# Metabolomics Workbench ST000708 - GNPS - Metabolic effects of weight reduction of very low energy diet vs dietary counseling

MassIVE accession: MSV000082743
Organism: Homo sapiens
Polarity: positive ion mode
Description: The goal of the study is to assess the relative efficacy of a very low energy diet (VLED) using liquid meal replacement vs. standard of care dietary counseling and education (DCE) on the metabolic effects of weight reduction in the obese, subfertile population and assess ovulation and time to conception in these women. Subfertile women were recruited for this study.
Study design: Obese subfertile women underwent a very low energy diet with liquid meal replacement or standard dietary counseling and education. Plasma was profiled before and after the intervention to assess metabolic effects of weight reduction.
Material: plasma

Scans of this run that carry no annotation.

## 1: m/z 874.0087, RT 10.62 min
[265.2701, 4] | [313.2728, 5] | [337.2728, 5] | [573.4844, 30] | [574.4863, 41] | [575.4725, 6] | [575.5060, 47] | [576.4640, 5] | [576.4980, 49] | [576.5175, 38] | [576.6168, 9] | [577.5091, 24] | [578.5126, 17] | [578.5412, 10] | [579.5179, 9] | [591.5015, 17] | [591.5362, 28] | [599.4928, 33] | [599.5203, 29] | [600.5071, 100] | [601.5084, 13] | [602.5147, 16] | [602.5329, 4] | [603.5307, 22] | [617.6339, 11] | [618.5454, 5] | [855.8431, 6] | [856.7517, 95] | [856.7867, 16] | [856.8430, 9] | [856.8701, 12] | [859.7640, 11] | [859.7847, 13] | [871.0421, 6]

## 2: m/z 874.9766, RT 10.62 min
[575.5018, 89] | [576.5031, 2] | [577.5150, 91] | [601.5170, 100] | [603.5275, 11] | [857.7596, 14]

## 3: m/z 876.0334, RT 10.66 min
[239.2425, 3] | [313.2691, 4] | [339.2937, 3] | [575.5023, 65] | [576.5053, 83] | [577.5181, 100] | [578.5220, 67] | [579.5388, 24] | [592.5382, 3] | [601.5194, 36] | [602.5219, 100] | [603.5346, 58] | [604.5391, 10] | [605.5461, 3] | [840.7393, 3] | [858.7684, 19] | [859.7605, 4]

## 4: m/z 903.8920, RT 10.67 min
[263.2370, 3] | [265.2529, 2] | [339.2888, 2] | [576.5064, 3] | [577.5179, 3] | [578.5206, 5] | [580.5363, 3] | [601.5190, 40] | [602.5225, 69] | [603.5342, 64] | [604.5369, 100] | [605.5505, 35] | [606.5530, 62] | [608.5668, 2] | [629.5499, 5] | [630.5535, 11] | [868.7821, 4] | [886.7933, 23] | [900.9310, 4]

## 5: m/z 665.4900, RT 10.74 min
[147.1142, 4] | [367.3324, 5] | [369.3502, 100] | [370.3542, 46] | [496.2562, 5] | [497.2660, 13] | [553.3385, 3] | [630.5262, 3] | [630.5457, 9] | [648.4337, 12]

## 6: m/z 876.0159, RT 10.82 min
[575.5098, 47] | [576.5059, 100] | [577.5259, 46] | [578.5189, 77] | [601.5229, 34] | [602.4948, 14] | [602.5247, 73] | [602.5718, 5] | [603.5212, 7] | [840.7581, 6] | [857.7347, 10] | [858.7255, 4] | [858.7634, 22] | [858.8185, 4] | [872.9743, 4]

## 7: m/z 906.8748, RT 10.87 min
[576.5058, 2] | [577.5176, 53] | [578.5226, 2] | [579.5300, 3] | [603.5328, 16] | [604.5370, 52] | [605.5432, 81] | [606.5532, 54] | [607.5587, 100] | [608.5665, 17] | [609.5707, 18] | [632.5663, 5] | [633.5799, 47] | [889.8173, 6] | [903.9465, 3]

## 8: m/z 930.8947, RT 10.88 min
[575.5002, 9] | [577.5209, 4] | [601.5176, 50] | [603.5338, 51] | [605.5476, 22] | [607.5667, 9] | [629.5502, 59] | [631.5653, 100] | [633.5799, 71] | [657.5795, 17] | [659.5937, 2] | [895.8131, 3] | [913.8155, 23] | [927.8755, 3]

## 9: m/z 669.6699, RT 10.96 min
[147.1165, 3] | [161.1320, 3] | [243.2101, 2] | [369.3524, 70] | [370.3561, 100]

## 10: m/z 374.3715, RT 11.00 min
[88.1136, 100] | [185.1185, 31] | [208.1385, 33] | [229.1426, 69] | [246.2492, 54] | [247.2336, 18] | [265.2505, 37] | [291.2659, 19] | [357.2680, 22]

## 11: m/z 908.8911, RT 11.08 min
[578.5257, 4] | [579.5355, 61] | [581.5464, 2] | [605.5494, 13] | [606.5522, 38] | [607.5629, 100] | [608.5695, 25] | [609.5704, 29] | [634.5842, 4] | [635.5952, 54]

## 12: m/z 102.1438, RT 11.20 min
[58.0684, 16] | [60.0477, 100] | [60.0839, 38] | [72.0829, 3] | [74.0977, 12]

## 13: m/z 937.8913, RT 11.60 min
[523.4579, 1] | [523.4761, 1] | [524.4726, 3] | [551.5003, 5] | [552.5126, 9] | [579.5288, 2] | [579.5573, 1] | [580.5417, 6] | [607.5563, 1] | [635.5901, 7] | [636.5924, 3] | [636.6130, 5] | [663.6233, 10] | [664.5796, 1] | [664.6293, 20] | [691.6689, 3] | [692.6487, 2] | [692.6853, 3] | [748.7071, 1] | [877.8782, 1] | [937.8970, 100]

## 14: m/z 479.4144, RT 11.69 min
[88.1133, 100] | [89.1166, 23]

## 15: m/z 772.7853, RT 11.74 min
[97.1007, 2] | [111.1173, 2] | [125.1318, 2] | [184.0730, 2] | [279.2323, 4] | [298.2729, 3] | [475.5240, 37] | [492.5509, 5] | [503.4870, 2] | [517.5015, 2] | [545.5384, 2] | [571.6166, 4] | [643.6348, 4] | [755.7631, 82] | [772.7919, 100]

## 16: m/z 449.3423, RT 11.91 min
[59.0633, 31] | [102.1288, 1] | [366.2168, 1] | [367.1600, 1] | [407.2704, 1] | [449.3470, 100]

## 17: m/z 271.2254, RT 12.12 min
[62.9849, 11] | [69.0735, 7] | [81.0715, 4] | [91.0527, 4] | [99.0852, 3] | [119.0871, 5] | [127.0887, 14] | [127.9557, 45] | [142.0817, 5] | [169.0959, 3] | [169.9668, 100] | [170.0855, 5] | [170.1180, 3] | [187.1422, 10] | [187.9780, 8] | [210.9932, 52] | [211.1068, 7] | [212.1288, 4] | [217.1931, 5] | [217.2045, 4] | [225.2199, 8] | [226.9861, 13] | [228.0175, 4] | [229.1256, 10] | [229.1609, 3] | [229.2020, 4] | [230.0256, 15] | [235.2036, 6] | [253.1500, 5] | [253.1773, 9] | [253.2165, 40] | [253.9685, 7] | [254.1199, 4] | [254.1504, 19] | [254.1710, 4] | [271.2245, 29]

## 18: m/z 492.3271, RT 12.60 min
[60.0837, 2] | [102.1284, 100] | [251.0478, 4] | [307.1112, 5] | [363.1702, 13] | [419.2336, 8] | [475.2982, 16] | [492.3273, 7]

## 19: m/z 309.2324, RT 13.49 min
[59.0513, 16] | [59.0572, 5] | [84.0807, 32] | [84.0884, 6] | [85.0440, 10] | [109.0991, 7] | [117.0935, 11] | [125.1105, 16] | [127.0869, 45] | [156.0738, 22] | [166.0645, 14] | [180.0714, 14] | [198.0968, 5] | [204.9956, 15] | [208.0706, 15] | [208.1073, 5] | [225.1042, 68] | [226.1254, 26] | [226.1563, 53] | [226.1886, 16] | [248.9637, 6] | [267.1349, 100] | [267.1541, 23] | [267.1800, 43] | [291.1579, 6] | [291.1976, 12] | [291.9593, 48] | [292.1884, 30]

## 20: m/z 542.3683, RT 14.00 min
[101.0617, 4] | [196.9751, 5] | [206.9946, 4] | [217.1411, 2] | [222.9910, 8] | [225.0070, 29] | [235.0268, 7] | [253.0386, 8] | [465.2907, 3] | [477.2908, 6] | [495.2982, 3] | [507.3348, 65] | [525.3519, 19] | [525.3854, 1] | [542.3762, 100]

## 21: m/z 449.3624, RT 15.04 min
[59.0632, 100] | [150.0300, 2] | [366.1754, 3] | [366.2119, 5]

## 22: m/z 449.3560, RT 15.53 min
[59.0635, 100] | [102.1288, 4] | [366.1798, 2]

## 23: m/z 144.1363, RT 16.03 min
[60.0472, 46] | [102.0911, 100] | [144.1385, 21]

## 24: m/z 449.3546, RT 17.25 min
[59.0634, 100] | [366.2141, 3]

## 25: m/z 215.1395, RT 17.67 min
[69.9622, 10] | [71.9415, 7] | [89.0358, 12] | [113.9510, 100] | [131.0822, 21] | [131.9616, 14] | [154.9774, 77] | [173.0913, 4] | [173.1281, 41] | [173.9850, 3] | [174.0070, 7] | [180.0691, 2] | [198.1333, 7]

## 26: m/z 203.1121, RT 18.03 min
[56.9672, 3] | [60.0441, 3] | [71.9528, 2] | [82.9989, 100] | [83.9999, 7] | [98.1109, 3] | [98.9758, 5] | [101.0084, 95] | [101.0745, 3] | [101.9524, 18] | [102.0910, 12] | [111.0036, 6] | [120.9384, 3] | [125.0233, 3] | [128.9569, 4] | [141.0721, 8] | [142.9779, 4] | [143.0177, 21] | [143.0557, 97] | [143.0767, 3] | [144.1719, 3] | [161.0631, 10] | [161.0950, 7] | [161.9728, 3] | [162.0060, 8] | [168.0811, 3] | [168.1087, 3] | [170.1078, 3] | [173.0943, 3] | [185.0956, 4] | [185.1279, 5] | [186.0761, 3] | [186.1186, 4] | [203.1117, 33]

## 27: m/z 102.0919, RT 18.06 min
[60.0480, 100] | [60.0833, 4] | [102.0938, 58]

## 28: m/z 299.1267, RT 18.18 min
[57.0735, 4] | [96.9518, 12] | [98.9778, 9] | [114.9137, 3] | [130.9382, 93] | [136.9207, 5] | [153.0121, 9] | [154.9321, 5] | [168.8799, 3] | [174.9348, 3] | [176.9736, 6] | [177.9684, 3] | [178.9223, 4] | [180.9790, 6] | [187.0017, 100] | [194.9275, 8] | [194.9805, 3] | [196.9206, 3] | [196.9430, 3] | [198.1194, 3] | [209.0621, 3] | [214.1291, 6] | [216.9500, 25] | [236.9306, 3] | [238.9082, 3] | [239.1363, 5] | [240.9218, 3] | [240.9831, 5] | [243.0629, 39] | [243.1021, 3] | [256.9818, 5] | [257.1845, 3] | [257.9627, 4] | [257.9757, 5] | [280.9231, 3] | [299.1268, 69]

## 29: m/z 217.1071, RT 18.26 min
[54.9926, 5] | [56.9781, 9] | [58.0662, 3] | [98.9764, 100] | [99.0030, 6] | [114.9175, 30] | [115.9625, 13] | [129.0661, 9] | [137.0585, 2] | [155.0730, 10] | [156.9629, 18] | [157.0183, 51] | [174.9353, 12] | [175.9876, 6] | [199.1705, 4] | [217.1046, 71]

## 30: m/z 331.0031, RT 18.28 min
[91.0568, 15] | [92.0617, 13] | [98.9852, 90] | [100.9895, 4] | [149.0239, 27] | [150.0224, 19] | [174.9918, 32] | [176.9898, 57] | [178.1315, 4] | [194.9123, 3] | [205.0854, 6] | [206.0845, 10] | [229.9223, 12] | [252.9927, 27] | [253.0109, 5] | [254.9964, 26] | [270.8719, 8] | [270.9110, 7] | [270.9521, 3] | [289.1238, 5] | [294.9088, 3] | [312.9046, 5] | [312.9154, 12] | [314.1456, 41] | [331.0027, 100]

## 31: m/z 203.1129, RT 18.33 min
[60.0477, 3] | [71.9530, 2] | [82.9988, 100] | [84.0021, 2] | [101.0094, 76] | [101.9514, 13] | [102.0913, 14] | [102.9652, 2] | [111.0051, 2] | [119.0223, 3] | [125.0249, 3] | [142.9752, 2] | [143.0181, 12] | [143.0348, 2] | [143.0555, 77] | [161.0663, 5] | [161.0917, 5] | [161.9686, 4] | [162.0039, 3] | [185.0842, 3] | [186.1171, 2] | [203.1122, 32]

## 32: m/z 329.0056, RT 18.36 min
[80.9735, 6] | [98.9846, 100] | [174.9919, 40] | [175.0145, 3] | [176.9879, 18] | [251.0013, 16] | [252.9965, 36] | [256.9646, 2] | [268.9384, 4] | [292.8786, 2] | [312.1484, 3] | [329.0045, 80]

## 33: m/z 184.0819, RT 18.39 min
[82.9993, 100] | [84.0818, 10] | [98.9854, 3] | [101.0084, 51] | [101.1099, 5] | [101.9509, 9] | [101.9643, 4] | [111.0052, 4] | [124.0243, 66] | [125.1064, 3] | [128.0609, 6] | [142.0354, 3] | [142.0563, 6] | [142.0853, 4] | [142.0998, 4] | [142.1257, 3] | [142.9793, 3] | [143.0165, 5] | [143.0543, 55] | [161.0631, 4] | [167.1059, 3] | [184.0792, 36]

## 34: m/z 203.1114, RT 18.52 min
[60.0480, 4] | [61.9358, 2] | [77.0516, 2] | [82.9991, 100] | [101.0086, 74] | [101.9514, 21] | [102.0917, 14] | [102.1353, 3] | [102.9540, 4] | [111.0061, 3] | [119.0213, 3] | [119.0840, 2] | [125.0229, 4] | [142.9765, 3] | [143.0184, 16] | [143.0537, 83] | [157.0992, 4] | [161.0950, 10] | [161.9662, 10] | [168.1005, 3] | [170.1041, 3] | [203.1111, 36]
